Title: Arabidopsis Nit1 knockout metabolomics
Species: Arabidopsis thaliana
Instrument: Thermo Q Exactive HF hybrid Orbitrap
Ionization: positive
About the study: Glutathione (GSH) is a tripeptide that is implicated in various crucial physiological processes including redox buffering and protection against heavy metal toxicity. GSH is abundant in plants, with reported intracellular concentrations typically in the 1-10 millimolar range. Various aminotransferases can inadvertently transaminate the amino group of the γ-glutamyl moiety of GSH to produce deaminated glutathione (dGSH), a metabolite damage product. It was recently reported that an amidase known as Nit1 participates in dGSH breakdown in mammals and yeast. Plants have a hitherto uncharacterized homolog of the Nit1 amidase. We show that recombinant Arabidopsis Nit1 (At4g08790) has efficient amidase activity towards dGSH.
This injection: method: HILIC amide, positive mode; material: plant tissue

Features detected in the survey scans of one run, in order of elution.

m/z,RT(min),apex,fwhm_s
118.0652,6.49,1.7e6,2
146.1653,6.49,1.5e6,6
255.1584,6.49,1.2e6,3
359.2181,6.49,1.2e6,2
63.5389,6.49,1.1e6,3
483.1648,6.51,2.3e6,3
177.1058,6.51,1.9e6,4
490.2286,6.51,1.0e6,3
160.1333,6.52,4.4e6,5
174.1127,6.52,1.3e6,4
190.1076,6.52,1.1e6,9
158.0272,6.53,4.8e6,5
141.0005,6.53,1.7e6,33
102.1279,6.53,1.2e6,19
358.2075,6.53,3.2e6,2
203.2233,6.53,2.2e6,4
335.1317,6.53,1.2e6,2
199.1886,6.53,1.2e6,35
285.1231,6.53,1.1e6,2
100.0758,6.54,7.8e6,4
288.1081,6.54,7.1e6,4
213.0906,6.54,5.5e6,3
151.0966,6.54,4.5e6,2
313.1499,6.54,2.9e6,2
285.1482,6.54,2.6e6,2
181.0530,6.54,2.1e6,3
249.0872,6.54,2.0e6,2
397.1725,6.54,1.6e6,2
464.1682,6.54,1.5e6,2
245.0593,6.54,1.4e6,3
391.0910,6.54,1.3e6,2
129.0659,6.54,1.3e6,3
147.0765,6.54,1.1e6,3
438.1975,6.54,1.0e6,2
442.2191,6.54,1.0e6,1
88.2817,6.54,9.5e5,2
411.1881,6.54,9.4e5,2
382.1609,6.54,9.4e5,2
441.1792,6.55,2.0e6,2
193.1260,6.55,1.0e6,2
155.0340,6.55,9.4e5,3
700.2819,6.56,2.2e6,3
73.0649,6.56,1.2e6,2
494.1187,6.57,8.4e6,2
96.0809,6.57,6.8e6,3
184.1157,6.57,5.8e6,2
381.1403,6.57,5.3e6,2
234.0983,6.57,3.8e6,3
138.1279,6.57,3.8e6,2
185.1234,6.57,3.4e6,2
136.1123,6.57,3.2e6,2
103.5383,6.57,2.1e6,2
539.1768,6.57,1.8e6,2
170.1000,6.57,1.5e6,2
63.0258,6.57,1.4e6,2
103.5405,6.57,1.4e6,2
180.0691,6.57,1.3e6,3
110.0966,6.57,1.3e6,2
356.1456,6.57,1.1e6,3
134.0965,6.57,1.1e6,2
118.0652,6.58,1.9e6,12
395.1916,6.58,1.3e6,3
202.1262,6.59,6.3e6,11
358.1500,6.59,5.7e6,4
179.1068,6.59,3.2e6,4
163.1119,6.59,1.4e6,4
382.1725,6.59,1.3e6,2
100.0758,6.59,6.6e6,4
341.1236,6.59,9.7e5,4
443.2980,6.60,5.8e6,3
402.1400,6.61,1.7e6,3
339.1191,6.62,5.6e6,3
222.0434,6.62,1.2e6,2
164.1106,6.63,5.8e6,4
524.1770,6.63,4.2e6,5
355.1180,6.63,2.5e6,4
486.1610,6.63,2.0e6,2
480.1690,6.63,1.9e6,2
490.1924,6.63,1.2e6,3
325.1073,6.63,1.2e6,4
193.0499,6.63,1.1e6,2
458.1298,6.63,1.0e6,2
235.1114,6.63,3.8e6,3
251.1062,6.63,1.4e6,3
256.1393,6.64,1.8e6,3
198.0873,6.64,1.5e6,3
196.0725,6.64,1.5e6,6
239.1127,6.64,1.1e6,3
84.9113,6.64,1.1e6,5
176.0741,6.65,5.7e6,3
213.0906,6.65,4.4e6,5
305.0869,6.65,3.3e6,3
161.0632,6.65,2.4e6,2
198.0674,6.65,2.1e6,9
196.0534,6.65,2.1e6,9
395.1918,6.65,2.0e6,3
174.0221,6.65,1.6e6,2
130.0863,6.65,1.4e6,3
225.0760,6.65,1.3e6,3
358.1136,6.65,1.2e6,4
197.0631,6.65,1.2e6,9
362.1086,6.65,1.1e6,2
84.0809,6.65,1.1e6,3
351.1222,6.65,9.7e5,2
240.0716,6.65,8.8e6,2
100.0758,6.65,7.1e6,9
145.1085,6.65,5.7e6,3
146.0602,6.65,5.4e6,2
352.1606,6.65,5.0e6,2
241.0821,6.65,4.8e6,2
191.0851,6.65,4.1e6,3
240.1015,6.65,3.4e6,5
265.1121,6.65,3.2e6,5
199.0634,6.65,2.7e6,3
185.0446,6.65,2.7e6,2
303.1454,6.65,2.2e6,3
196.0557,6.65,2.1e6,4
148.0792,6.65,1.8e6,2
386.1449,6.65,1.7e6,5
170.1177,6.65,1.5e6,3
81.0339,6.65,1.5e6,1
210.0612,6.65,1.5e6,3
160.0605,6.65,1.4e6,3
111.0918,6.65,1.2e6,11
373.1465,6.65,1.2e6,3
380.1919,6.65,1.1e6,2
192.0504,6.65,1.1e6,2
144.0657,6.65,1.1e6,4
311.0767,6.65,1.1e6,2
190.1075,6.65,1.1e6,4
741.2239,6.65,1.0e6,2
91.0290,6.66,3.3e6,2
91.0308,6.66,1.9e6,2
471.1766,6.66,1.3e6,2
378.1400,6.66,9.5e5,2
369.0794,6.67,8.6e6,2
130.0500,6.67,6.8e6,8
431.0016,6.67,5.1e6,2
332.1343,6.67,4.0e6,2
412.2181,6.67,1.7e6,5
84.0445,6.67,1.6e6,32
279.9681,6.67,1.5e6,2
232.0639,6.67,1.0e6,3
335.0611,6.67,9.3e5,2
212.1283,6.68,6.6e6,2
118.0864,6.68,3.5e6,16
230.1524,6.68,3.4e6,2
183.1494,6.68,1.7e6,2
100.1122,6.68,1.5e6,3
191.1432,6.68,1.5e6,3
260.1905,6.68,1.4e6,3
254.1172,6.68,1.3e6,4
209.0845,6.68,1.2e6,5
328.1969,6.68,1.2e6,3
440.2490,6.68,1.0e6,4
234.0199,6.69,4.2e6,4
339.1191,6.69,4.0e6,2
74.0965,6.69,3.7e6,17
384.1769,6.69,2.6e6,2
95.0605,6.69,2.5e6,2
355.1867,6.69,1.3e6,3
433.1473,6.69,1.2e6,3
84.9114,6.69,1.1e6,4
267.1110,6.70,1.4e6,2
321.0949,6.70,1.0e6,5
276.1380,6.70,7.2e6,2
338.1381,6.70,2.0e6,1
292.1327,6.70,1.8e6,2
377.0749,6.70,1.6e6,3
160.0758,6.70,1.3e6,2
343.0429,6.71,2.4e6,2
386.1814,6.71,2.1e6,3
144.0788,6.71,1.6e6,3
181.0375,6.73,7.3e6,2
129.1387,6.73,2.2e6,2
385.1068,6.73,1.5e6,2
112.1122,6.73,1.0e6,7
74.0965,6.73,3.9e6,3
112.8958,6.73,2.5e6,6
124.9228,6.73,2.0e6,1
118.0652,6.73,1.7e6,3
104.1071,6.73,9.4e5,4
114.0915,6.74,8.2e6,3
205.0973,6.74,7.5e6,2
169.0739,6.74,4.0e6,3
188.0707,6.74,2.8e6,2
603.2036,6.74,2.0e6,2
396.1505,6.74,1.1e6,3
281.0092,6.74,1.1e6,3
243.0533,6.74,9.7e5,2
241.9982,6.75,8.7e6,2
118.0652,6.75,1.8e6,6
506.2058,6.75,1.6e6,2
325.9597,6.75,1.2e6,2
409.9211,6.75,1.2e6,2
103.0543,6.75,1.1e6,2
380.2183,6.76,1.9e6,2
741.2243,6.77,9.8e5,2
779.1805,6.77,9.6e5,2
156.0422,6.77,9.3e5,10
76.0758,6.78,1.5e6,2
273.0485,6.78,1.1e6,3
581.1636,6.79,1.8e6,2
560.2342,6.79,1.4e6,2
100.0758,6.79,4.9e6,2
123.9279,6.79,9.3e5,3
88.0758,6.81,3.8e6,5
299.1162,6.81,2.9e6,3
137.0632,6.81,2.8e6,3
123.9279,6.82,1.4e6,2
163.0901,6.83,2.8e6,3
443.0953,6.83,9.7e5,3
123.9279,6.86,1.8e6,2
182.0580,6.87,3.7e6,3
86.0965,6.87,2.1e6,2
79.9898,6.87,1.2e6,9
208.0139,6.88,5.2e6,3
144.1020,6.88,2.4e6,4
518.0591,6.88,2.4e6,3
400.1461,6.88,1.7e6,3
291.9752,6.88,1.2e6,3
556.0150,6.88,5.5e6,3
242.0614,6.88,2.1e6,3
238.0932,6.88,1.5e6,3
438.1021,6.88,1.2e6,3
639.9765,6.88,1.0e6,3
123.9279,6.89,2.1e6,2
122.9203,6.89,1.2e6,3
126.9209,6.91,1.2e6,8
307.0793,6.91,6.4e6,3
122.9278,6.93,2.9e6,5
79.9898,6.93,1.6e6,4
796.6144,6.93,1.2e6,6
229.0662,6.94,1.6e6,3
234.1257,6.97,1.7e6,14
210.8824,6.97,1.5e6,9
201.0890,6.97,1.2e6,16
626.6932,6.97,4.5e6,8
294.8434,6.97,4.1e6,9
196.1809,6.97,3.9e6,2
710.6549,6.97,2.9e6,8
462.7663,6.97,1.9e6,8
794.6160,6.97,1.8e6,6
546.7283,6.97,1.6e6,7
72.7102,6.97,1.5e6,9
878.5772,6.97,1.2e6,7
72.7115,6.97,1.1e6,8
378.8048,6.97,1.0e6,8
880.5753,6.97,9.9e5,9
184.0195,7.00,1.3e6,16
245.0980,7.00,1.6e6,2
188.0508,7.01,5.3e6,2
130.0864,7.02,2.3e6,6
273.1214,7.02,1.6e6,3
164.0925,7.02,9.7e5,3
282.1779,7.03,3.2e6,3
126.1367,7.03,2.3e6,2
86.0965,7.03,1.1e6,2
232.1199,7.03,1.1e6,37
266.2230,7.03,1.0e6,3
128.1401,7.03,1.0e6,2
88.0758,7.03,6.4e6,6
74.0965,7.03,4.1e6,5
291.2344,7.03,2.0e6,2
321.0949,7.03,9.4e5,5
222.1967,7.04,2.4e6,2
133.1053,7.05,3.5e6,1
100.0758,7.06,5.7e6,2
208.0140,7.06,5.0e6,2
131.1293,7.06,1.6e6,3
441.1795,7.06,1.5e6,3
128.1462,7.06,2.9e6,2
158.0272,7.08,3.7e6,11
130.0500,7.09,1.1e6,9
146.1653,7.10,4.8e6,23
74.0965,7.10,4.7e6,15
290.0640,7.10,9.7e5,4
62.0603,7.10,7.5e6,1
354.1188,7.10,5.9e6,3
332.1344,7.10,2.7e6,5
392.0747,7.10,2.2e6,3
207.0654,7.10,1.4e6,3
194.1178,7.11,1.2e6,3
321.0951,7.12,3.5e6,4
440.1768,7.13,1.9e6,3
129.1215,7.13,3.0e6,1
131.1293,7.13,2.4e6,10
461.1062,7.13,1.4e6,3
208.1811,7.16,7.6e6,2
129.1215,7.16,5.7e6,3
380.0972,7.16,1.4e6,3
307.0794,7.16,9.6e5,3
342.1413,7.16,2.6e6,3
326.1449,7.16,1.7e6,3
252.2074,7.17,6.2e6,2
374.1450,7.17,1.3e6,3
396.1771,7.17,1.1e6,3
122.9247,7.18,1.9e6,5
118.0654,7.18,1.5e6,13
146.0604,7.19,3.0e6,2
325.1398,7.19,2.1e6,3
793.3298,7.19,1.7e6,2
576.2294,7.21,3.5e6,2
323.0565,7.21,2.6e6,3
597.1587,7.21,1.3e6,2
100.0758,7.22,6.0e6,10
146.0636,7.22,5.9e6,17
386.1306,7.22,4.5e6,2
224.0776,7.22,4.0e6,3
202.1263,7.22,2.8e6,35
335.0741,7.22,2.1e6,5
541.9996,7.22,1.6e6,2
504.0435,7.22,1.2e6,2
483.1142,7.22,1.1e6,2
228.0457,7.22,1.1e6,2
256.2022,7.23,2.5e6,2
303.1932,7.23,1.3e6,3
322.0983,7.24,5.0e6,7
282.1200,7.26,6.5e6,3
217.1186,7.26,2.3e6,3
320.0759,7.26,1.1e6,3
215.0505,7.26,3.2e6,2
146.0813,7.26,1.9e6,9
522.2009,7.27,5.6e6,3
176.0110,7.27,5.3e6,3
100.0758,7.28,5.8e6,4
133.0320,7.28,2.5e6,3
225.9703,7.28,1.1e6,3
118.0686,7.29,5.9e6,3
271.1511,7.29,5.5e6,2
158.0612,7.29,5.2e6,3
104.0530,7.29,9.9e5,3
439.2190,7.30,3.4e6,2
305.1210,7.30,3.1e6,3
323.0922,7.30,2.6e6,7
255.0978,7.31,7.1e6,2
123.0554,7.31,2.2e6,3
279.1109,7.31,1.7e6,5
146.0635,7.31,5.7e6,4
288.1035,7.31,3.7e6,3
422.1660,7.31,3.6e6,4
326.0588,7.31,1.0e6,1
86.0601,7.32,1.0e6,1
225.0759,7.34,2.2e6,3
432.1866,7.34,1.4e6,3
207.0653,7.34,1.2e6,2
409.1109,7.34,6.0e6,3
309.0407,7.34,3.5e6,2
267.1108,7.34,1.2e6,11
246.1339,7.34,1.1e6,7
188.1105,7.34,9.4e5,35
244.2135,7.35,4.4e6,2
247.0791,7.35,1.4e6,3
543.1479,7.35,1.1e6,3
271.0692,7.36,1.0e6,2
146.0635,7.36,6.2e6,8
197.0325,7.36,4.0e6,3
181.0585,7.36,2.4e6,3
85.0285,7.37,2.9e6,4
127.0391,7.37,2.5e6,5
227.0430,7.37,1.1e6,3
100.0758,7.38,5.6e6,7
141.0660,7.39,6.2e6,3
451.0044,7.39,1.1e6,3
380.0775,7.39,3.0e6,3
219.0142,7.39,3.0e6,12
234.0200,7.39,2.7e6,6
219.0393,7.39,2.5e6,12
284.0899,7.39,2.4e6,5
379.0828,7.39,2.1e6,4
248.0323,7.39,2.1e6,3
363.0692,7.39,1.3e6,3
219.0431,7.39,1.2e6,10
435.0304,7.39,1.2e6,3
219.0106,7.39,1.1e6,10
492.1485,7.39,1.1e6,2
160.0969,7.39,1.0e6,3
212.1760,7.41,8.2e6,3
85.0285,7.41,3.5e6,2
127.0391,7.41,3.5e6,3
215.1024,7.41,1.2e6,4
253.0588,7.41,7.7e6,3
397.0747,7.41,6.2e6,3
305.1210,7.41,4.9e6,3
443.0955,7.41,3.7e6,3
237.0847,7.41,2.3e6,3
405.1164,7.41,1.9e6,4
319.0794,7.41,1.5e6,2
97.0285,7.41,1.5e6,13
427.1213,7.41,1.3e6,4
415.0468,7.41,1.2e6,3
175.1192,7.41,1.0e6,9
130.0500,7.42,2.1e6,13
383.1164,7.43,3.0e6,7
85.0285,7.44,3.5e6,3
131.1293,7.44,1.9e6,16
203.0616,7.44,1.6e6,6
350.0863,7.44,1.5e6,3
553.1801,7.44,1.4e6,3
359.0854,7.44,1.4e6,2
